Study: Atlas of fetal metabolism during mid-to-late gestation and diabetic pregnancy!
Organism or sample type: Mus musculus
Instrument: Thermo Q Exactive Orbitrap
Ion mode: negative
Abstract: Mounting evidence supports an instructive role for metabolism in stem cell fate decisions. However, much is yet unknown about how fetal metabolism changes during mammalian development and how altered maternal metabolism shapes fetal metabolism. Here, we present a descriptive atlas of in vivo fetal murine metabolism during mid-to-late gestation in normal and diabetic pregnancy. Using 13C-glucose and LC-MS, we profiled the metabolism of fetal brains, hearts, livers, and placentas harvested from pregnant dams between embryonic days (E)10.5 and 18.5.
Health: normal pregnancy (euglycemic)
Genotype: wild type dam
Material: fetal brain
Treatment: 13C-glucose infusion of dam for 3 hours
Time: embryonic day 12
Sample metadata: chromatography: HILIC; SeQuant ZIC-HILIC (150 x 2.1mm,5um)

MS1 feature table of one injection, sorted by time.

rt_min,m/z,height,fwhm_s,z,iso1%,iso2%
22.95,361.259,1.9e4,20,-,-,-
22.95,428.872,1.7e4,13,-,-,-
22.95,471.117,1.7e4,16,-,-,-
22.95,236.165,1.6e4,16,-,-,-
22.95,388.891,1.5e4,40,-,-,-
22.95,167.053,1.5e4,86,-,-,-
22.95,234.921,1.4e4,20,-,-,-
22.95,420.854,1.3e4,48,-,-,-
22.95,235.133,1.3e4,17,-,-,-
23.01,235.181,8.9e4,23,1,18,-
23.01,189.131,7.0e4,20,-,-,-
23.01,235.953,6.5e4,41,-,-,-
23.01,226.180,3.8e4,34,-,-,-
23.01,484.878,3.1e4,37,-,-,-
23.01,247.181,2.9e4,26,-,-,-
23.01,160.075,2.2e4,23,-,-,-
23.01,105.935,2.0e4,41,-,-,-
23.01,210.931,1.9e4,27,-,-,-
23.01,133.064,1.8e4,23,-,-,-
23.01,248.165,1.7e4,23,-,-,-
23.01,176.842,1.5e4,13,-,-,-
23.01,172.992,1.5e4,44,-,-,-
23.01,316.044,1.3e4,187,-,-,-
23.06,248.973,5.1e4,13,-,-,-
23.06,343.063,4.7e4,48,-,-,-
23.06,205.159,3.5e4,23,-,-,-
23.06,160.910,2.8e4,31,-,-,-
23.06,192.022,2.4e4,38,-,-,-
23.06,123.901,2.2e4,34,-,-,-
23.06,398.872,2.1e4,77,-,-,-
23.12,191.019,9.8e4,48,-,-,-
23.12,411.089,7.6e4,48,1,19,-
23.12,163.111,2.3e4,21,-,-,-
23.12,158.910,2.3e4,27,-,-,-
23.12,116.933,2.2e4,122,-,-,-
23.12,167.118,2.1e4,34,-,-,-
23.12,233.190,2.0e4,17,-,-,-
23.12,193.025,1.9e4,34,-,-,-
23.12,182.943,1.8e4,124,-,-,-
23.12,186.517,1.5e4,46,-,-,-
23.12,338.894,1.3e4,169,-,-,-
23.17,436.856,1.3e4,74,-,-,-
23.23,182.935,1.1e5,53,-,-,-
23.23,95.004,3.2e4,63,-,-,-
23.23,94.969,3.2e4,38,-,-,-
23.23,120.044,2.6e4,35,-,-,-
23.23,414.874,1.4e4,42,-,-,-
23.29,182.955,9.1e4,156,-,-,-
23.29,182.988,8.9e4,24,-,-,-
23.29,182.996,3.6e4,67,-,-,-
23.29,184.952,2.6e4,48,-,-,-
23.29,126.904,1.3e4,111,-,-,-
23.35,182.899,8.5e4,18,-,-,-
23.35,184.932,3.2e4,53,-,-,-
23.35,184.895,2.7e4,42,-,-,-
23.35,200.911,1.6e4,97,-,-,-
23.35,165.998,1.3e4,36,-,-,-
23.41,182.938,7.3e4,25,-,-,-
23.41,182.930,3.6e4,61,-,-,-
23.41,337.897,2.3e4,121,-,-,-
23.41,140.010,1.4e4,64,-,-,-
23.47,114.935,4.9e4,110,-,-,-
23.47,96.983,2.6e4,196,-,-,-
23.47,166.075,1.8e4,55,-,-,-
23.53,184.986,3.4e4,87,-,-,-
23.53,94.989,2.8e4,81,-,-,-
23.53,335.901,2.2e4,153,-,-,-
23.53,166.028,1.7e4,56,-,-,-
23.59,183.029,1.1e5,56,-,-,-
23.59,186.932,2.3e4,118,-,-,-
23.65,184.937,6.3e4,93,-,-,-
23.65,398.020,2.0e4,104,-,-,-
23.71,124.006,1.9e4,107,-,-,-
23.77,336.898,8.8e4,154,-,-,-
23.77,94.969,3.1e4,65,-,-,-
23.77,440.871,2.4e4,173,1,32,-
23.77,109.941,1.6e4,97,-,-,-
23.83,182.897,1.2e5,36,-,-,-
23.83,182.991,9.6e4,29,-,-,-
23.83,184.893,3.8e4,166,-,-,-
23.83,94.955,3.1e4,51,-,-,-
23.83,184.952,3.1e4,50,-,-,-
23.83,166.077,2.1e4,25,-,-,-
23.83,141.936,1.5e4,100,-,-,-
23.89,396.025,4.5e4,115,-,-,-
23.89,79.956,2.2e4,36,-,-,-
23.89,167.052,1.7e4,22,-,-,-
23.89,439.875,1.4e4,133,-,-,-
23.89,77.013,1.3e4,65,-,-,-
23.89,374.043,1.3e4,126,-,-,-
23.95,136.947,3.0e4,112,-,-,-
23.95,94.970,2.3e4,47,-,-,-
23.95,166.060,1.5e4,29,-,-,-
23.95,109.003,1.4e4,47,-,-,-
24.01,182.979,2.8e4,50,-,-,-
24.07,183.027,1.2e5,22,-,-,-
24.07,380.905,4.2e4,177,1,28,-
24.07,185.026,3.9e4,62,-,-,-
24.07,95.003,3.4e4,58,-,-,-
24.07,259.920,2.7e4,208,-,-,-
24.07,166.046,1.5e4,112,-,-,-
24.13,182.899,7.4e4,25,-,-,-
24.13,185.029,2.2e4,36,-,-,-
24.19,167.052,1.3e4,22,-,-,-
24.25,183.030,1.1e5,25,-,-,-
24.25,184.896,2.2e4,29,-,-,-
24.25,94.955,2.0e4,25,-,-,-
24.31,184.952,2.9e4,94,-,-,-
24.37,379.908,2.3e4,155,-,-,-
24.55,241.964,2.5e4,141,-,-,-
24.67,182.946,2.7e4,69,-,-,-
24.67,424.912,1.3e4,148,-,-,-
24.73,302.927,3.6e4,148,-,-,-
24.73,166.060,1.5e4,18,-,-,-
24.86,167.052,1.8e4,40,-,-,-
24.92,182.936,1.2e5,116,-,-,-
24.92,182.987,1.1e5,43,-,-,-
24.92,184.932,3.8e4,61,-,-,-
24.92,94.969,2.5e4,51,-,-,-
24.98,184.986,3.5e4,83,-,-,-
24.98,95.004,2.0e4,44,-,-,-
24.98,166.045,1.4e4,58,-,-,-
25.04,182.995,2.8e4,94,-,-,-
25.04,166.029,2.4e4,90,-,-,-
25.10,182.956,9.4e4,76,-,-,-
25.10,79.956,2.4e4,72,-,-,-
25.16,184.952,3.0e4,101,-,-,-
25.16,166.046,1.5e4,26,-,-,-
25.28,182.930,3.7e4,54,-,-,-
25.28,169.086,1.7e4,229,-,-,-
25.28,167.052,1.6e4,36,-,-,-
25.34,183.031,8.9e4,44,-,-,-
25.34,79.956,2.8e4,50,-,-,-
25.52,166.060,1.5e4,47,-,-,-
25.52,480.864,1.3e4,208,-,-,-
25.70,166.060,1.8e4,21,-,-,-
25.76,167.052,1.8e4,18,-,-,-
25.94,184.970,2.2e4,39,-,-,-
25.94,167.052,1.7e4,18,-,-,-
25.99,183.031,6.2e4,14,-,-,-
26.11,183.028,1.3e5,25,-,-,-
26.29,106.040,1.4e4,14,-,-,-
26.35,182.899,1.0e5,14,-,-,-
26.35,185.028,3.8e4,21,-,-,-
26.35,166.111,2.7e4,39,-,-,-
26.35,95.004,2.0e4,39,-,-,-
26.42,184.932,3.2e4,32,-,-,-
26.42,166.060,1.6e4,25,-,-,-
26.47,182.956,9.3e4,68,-,-,-
26.47,182.930,4.0e4,50,-,-,-
26.47,182.939,3.1e4,14,-,-,-
26.47,184.952,3.0e4,100,-,-,-
26.53,184.967,5.9e4,25,-,-,-
26.53,166.078,1.9e4,56,-,-,-
26.59,166.030,2.5e4,53,-,-,-
26.59,167.052,2.0e4,39,-,-,-
26.65,182.936,1.1e5,50,-,-,-
26.65,182.987,9.3e4,53,-,-,-
26.65,184.933,3.3e4,21,-,-,-
26.65,94.969,1.6e4,28,-,-,-
26.77,182.955,1.0e5,243,-,-,-
26.77,182.956,9.9e4,18,-,-,-
26.77,184.952,3.2e4,81,-,-,-
26.83,182.899,1.0e5,32,-,-,-
26.83,182.991,9.9e4,53,-,-,-
26.83,182.938,7.9e4,10,-,-,-
26.83,165.998,1.9e4,46,-,-,-
26.83,182.942,1.8e4,77,-,-,-
26.88,182.979,2.5e4,42,-,-,-
26.94,182.926,1.8e4,21,-,-,-
27.12,183.029,1.2e5,59,-,-,-
27.12,94.992,2.5e4,39,-,-,-
27.17,182.895,9.3e4,21,-,-,-
27.17,184.891,2.8e4,46,-,-,-
27.29,182.930,4.3e4,56,-,-,-
27.35,166.046,1.9e4,74,-,-,-
27.64,166.076,2.7e4,35,-,-,-
